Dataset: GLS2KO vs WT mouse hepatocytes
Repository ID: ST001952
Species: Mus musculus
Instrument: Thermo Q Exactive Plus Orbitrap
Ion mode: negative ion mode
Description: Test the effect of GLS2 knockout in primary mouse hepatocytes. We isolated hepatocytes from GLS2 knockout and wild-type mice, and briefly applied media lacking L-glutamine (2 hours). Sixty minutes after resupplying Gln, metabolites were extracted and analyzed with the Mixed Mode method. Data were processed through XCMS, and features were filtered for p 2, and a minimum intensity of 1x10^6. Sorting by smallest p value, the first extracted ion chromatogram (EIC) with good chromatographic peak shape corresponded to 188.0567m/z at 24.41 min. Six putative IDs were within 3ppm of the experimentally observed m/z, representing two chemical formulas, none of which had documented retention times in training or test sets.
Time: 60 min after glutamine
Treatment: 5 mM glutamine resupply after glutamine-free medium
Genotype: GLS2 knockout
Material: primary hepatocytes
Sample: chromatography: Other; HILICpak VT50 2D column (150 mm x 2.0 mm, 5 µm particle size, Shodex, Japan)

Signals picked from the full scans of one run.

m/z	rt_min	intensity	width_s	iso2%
356.8977	22.19	9.9e4	4	-
370.9135	22.19	7.8e4	5	-
284.9165	22.19	7.7e4	4	-
126.9516	22.19	6.1e4	10	-
126.9254	22.19	5.6e4	4	-
344.8418	22.19	5.3e4	3	-
426.0367	22.19	5.3e4	4	-
316.0217	22.21	5.1e4	4	-
127.6030	22.21	3.9e4	11	-
198.9183	22.25	2.2e5	9	-
315.9641	22.25	2.1e5	14	-
100.9533	22.25	1.7e5	72	-
434.8656	22.25	1.6e5	85	-
272.0545	22.25	1.2e5	59	-
327.9827	22.25	1.0e5	57	-
217.8364	22.25	3.9e4	9	-
97.0672	22.26	9.4e4	4	-
428.8576	22.26	4.4e4	51	-
404.0548	22.28	8.9e4	33	-
652.8040	22.28	5.6e4	14	-
178.9406	22.29	1.5e5	26	-
126.8852	22.29	8.1e4	5	-
96.9566	22.29	6.2e4	9	-
126.9246	22.29	6.2e4	3	-
96.9561	22.31	5.7e4	9	-
99.0497	22.32	1.7e5	4	-
98.8485	22.32	1.6e5	4	-
195.2248	22.32	1.1e5	4	-
96.9830	22.32	8.6e4	3	-
177.1766	22.32	7.7e4	4	-
79.0308	22.32	6.5e4	4	-
101.0497	22.32	5.3e4	3	-
100.8424	22.32	5.0e4	4	-
196.9512	22.33	2.9e5	28	-
294.9284	22.35	5.6e4	22	-
195.9511	22.35	5.1e4	23	-
127.6022	22.36	6.0e4	10	-
126.2137	22.36	6.0e4	14	-
96.9835	22.36	6.0e4	4	-
96.5078	22.36	4.6e4	13	-
97.4351	22.36	4.3e4	13	-
510.8602	22.38	1.6e5	30	-
80.9634	22.38	6.8e4	26	-
390.9015	22.39	1.4e5	21	-
126.9251	22.39	9.8e4	10	-
97.0008	22.39	5.3e4	8	-
488.8784	22.39	4.0e4	14	-
96.9835	22.43	4.6e4	8	-
127.0520	22.45	2.1e5	6	-
98.8485	22.45	1.6e5	3	-
194.6685	22.45	1.0e5	8	-
176.6956	22.45	7.2e4	3	-
78.8874	22.45	6.7e4	8	-
100.8425	22.45	5.6e4	8	-
101.0498	22.46	6.7e4	14	-
126.7600	22.48	1.8e5	9	-
126.8854	22.48	7.1e4	8	-
195.2265	22.48	5.8e4	8	-
296.8955	22.48	5.7e4	31	-
232.9028	22.48	4.5e4	32	-
608.8382	22.48	3.9e4	24	-
198.9183	22.49	2.9e5	74	-
128.0355	22.49	2.8e5	160	-
532.8420	22.49	1.7e5	65	-
190.8851	22.49	1.6e5	58	-
126.9257	22.49	9.1e4	5	-
370.0322	22.49	9.0e4	46	-
630.8221	22.49	8.9e4	59	-
126.5567	22.49	7.2e4	15	-
102.9505	22.49	5.7e4	46	-
96.7369	22.49	5.5e4	5	-
145.0621	22.49	5.2e4	4	-
127.2546	22.49	5.0e4	5	-
330.8802	22.49	4.7e4	39	-
728.7996	22.49	4.3e4	24	-
97.2031	22.49	3.9e4	5	-
91.0039	22.50	2.9e5	106	-
142.9753	22.50	1.6e5	31	-
196.9264	22.50	4.7e4	47	-
126.9517	22.52	7.2e4	16	-
78.8878	22.52	4.3e4	4	-
127.6022	22.62	4.9e4	10	-
98.9739	22.65	2.6e5	23	-
127.6027	22.72	4.6e4	22	-
126.8591	22.72	4.4e4	5	-
127.0523	22.73	7.2e4	9	-
126.7599	22.78	1.2e5	4	-
96.8728	22.78	7.9e4	5	-
126.9241	22.78	4.4e4	5	-
97.0677	22.79	1.2e5	4	-
126.9256	22.79	5.0e4	4	-
126.9251	22.82	7.7e4	8	-
126.8850	22.82	7.4e4	6	-
96.9561	22.82	4.2e4	6	-
96.9828	22.82	3.9e4	6	-
96.9831	22.83	5.0e4	9	-
126.8857	22.86	6.6e4	5	-
366.9614	22.88	9.2e4	38	-
76.0123	22.91	6.4e4	18	-
288.0078	22.91	5.9e4	50	-
